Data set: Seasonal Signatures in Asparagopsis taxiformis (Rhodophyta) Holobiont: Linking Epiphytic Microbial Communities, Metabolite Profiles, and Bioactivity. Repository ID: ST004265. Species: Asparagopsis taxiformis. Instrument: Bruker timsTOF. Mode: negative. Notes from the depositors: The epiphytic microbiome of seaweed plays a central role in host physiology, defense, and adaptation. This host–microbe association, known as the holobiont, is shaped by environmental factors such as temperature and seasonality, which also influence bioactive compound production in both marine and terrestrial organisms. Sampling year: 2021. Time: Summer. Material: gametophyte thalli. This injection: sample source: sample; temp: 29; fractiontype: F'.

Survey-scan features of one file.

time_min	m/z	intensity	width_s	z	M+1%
9.79	535.2842	3.5e3	7	-	-
9.79	403.3239	2.9e3	31	-	-
9.79	487.2777	2.8e3	22	-	-
9.79	489.2779	2.8e3	13	-	-
9.79	523.2568	2.7e3	15	-	-
9.79	230.8312	1.5e3	30	-	-
9.79	421.2821	1.5e3	24	-	-
9.79	463.3431	1.5e3	9	-	-
9.82	523.3006	3.4e3	13	-	-
9.82	525.3047	3.3e3	37	-	-
9.82	481.3029	2.1e3	125	-	-
9.82	411.1701	1.6e3	28	-	-
9.82	154.9476	1.5e3	15	-	-
9.86	479.3010	2.5e3	46	-	-
9.86	765.4579	2.2e3	20	-	-
9.86	435.2986	1.8e3	65	-	-
9.86	581.1275	1.4e3	11	-	-
9.86	495.4418	1.3e3	22	-	-
9.89	455.3529	4.3e3	7	-	-
9.89	407.1802	2.8e3	13	-	-
9.89	511.2599	2.6e3	29	-	-
9.89	270.8440	2.4e3	15	-	-
9.89	495.3673	2.2e3	28	-	-
9.89	579.1294	1.9e3	13	-	-
9.89	363.1846	1.5e3	18	-	-
9.89	536.3534	1.3e3	16	-	-
9.92	395.1626	4.2e3	7	-	-
9.92	405.0371	3.6e3	15	-	-
9.92	612.2725	2.6e3	7	-	-
9.92	488.2578	2.6e3	9	-	-
9.92	585.2816	1.4e3	13	-	-
9.95	556.3022	4.3e3	24	1	38
9.95	332.2973	3.8e3	17	-	-
9.95	680.3181	3.4e3	17	1	37
9.95	637.1899	2.9e3	22	-	-
9.95	878.4698	2.8e3	50	1	51
9.95	393.2788	2.7e3	15	-	-
9.95	536.2974	2.5e3	15	-	-
9.95	731.4469	2.3e3	11	-	-
9.95	345.0159	1.8e3	9	-	-
9.95	667.3085	1.7e3	11	-	-
9.95	591.4661	1.5e3	20	-	-
9.95	196.9020	1.4e3	47	-	-
9.98	341.2235	4.8e3	7	-	-
9.98	365.2660	4.7e3	18	-	-
9.98	589.4684	4.7e3	9	-	-
9.98	379.2530	3.9e3	7	-	-
9.98	523.3483	3.8e3	9	-	-
9.98	639.1880	3.1e3	22	-	-
9.98	715.4214	2.8e3	13	-	-
9.98	649.3868	2.3e3	7	-	-
9.98	409.3693	2.0e3	31	-	-
9.98	529.2687	1.9e3	7	-	-
9.98	194.9062	1.6e3	20	-	-
9.98	631.2890	1.6e3	52	-	-
10.01	515.2730	4.3e3	13	-	-
10.01	513.2690	3.5e3	15	-	-
10.01	549.3161	3.4e3	18	-	-
10.01	491.2943	2.9e3	9	-	-
10.01	427.0680	2.9e3	20	-	-
10.01	489.2958	2.6e3	15	-	-
10.01	305.0038	1.7e3	9	-	-
10.01	476.3389	1.7e3	9	-	-
10.01	842.4932	1.6e3	48	-	-
10.04	383.3533	4.9e3	7	-	-
10.04	463.3430	4.2e3	7	-	-
10.04	535.2996	4.1e3	26	-	-
10.04	583.1422	4.0e3	11	-	-
10.04	361.2543	3.6e3	9	-	-
10.04	383.3169	3.1e3	17	-	-
10.04	475.0718	2.8e3	13	-	-
10.04	579.1462	2.7e3	9	-	-
10.04	471.0759	2.7e3	18	-	-
10.04	475.3436	1.8e3	26	-	-
10.04	487.0893	1.7e3	7	-	-
10.04	545.2837	1.4e3	18	-	-
10.07	517.3900	4.0e3	13	-	-
10.07	531.2101	2.8e3	7	-	-
10.07	647.2181	1.7e3	28	-	-
10.07	553.3634	1.5e3	40	-	-
10.07	799.5572	1.2e3	9	-	-
10.10	621.1762	4.4e3	26	1	34
10.10	647.1317	3.9e3	15	-	-
10.10	683.1087	3.2e3	20	-	-
10.10	502.3656	2.5e3	9	-	-
10.10	129.0558	2.3e3	98	-	-
10.10	888.4978	1.9e3	50	-	-
10.10	556.2684	1.5e3	26	-	-
10.10	663.1101	1.4e3	11	-	-
10.13	695.1349	4.3e3	13	-	-
10.13	697.1329	3.9e3	13	-	-
10.13	653.1277	3.4e3	17	-	-
10.13	239.0600	2.7e3	11	-	-
10.13	165.0408	2.4e3	8	-	-
10.13	747.4460	2.3e3	17	-	-
10.13	595.3864	2.0e3	15	-	-
10.13	699.1303	1.7e3	23	-	-
10.13	720.3210	1.6e3	24	-	-
10.13	558.2266	1.2e3	26	-	-
10.16	649.0957	3.8e3	8	-	-
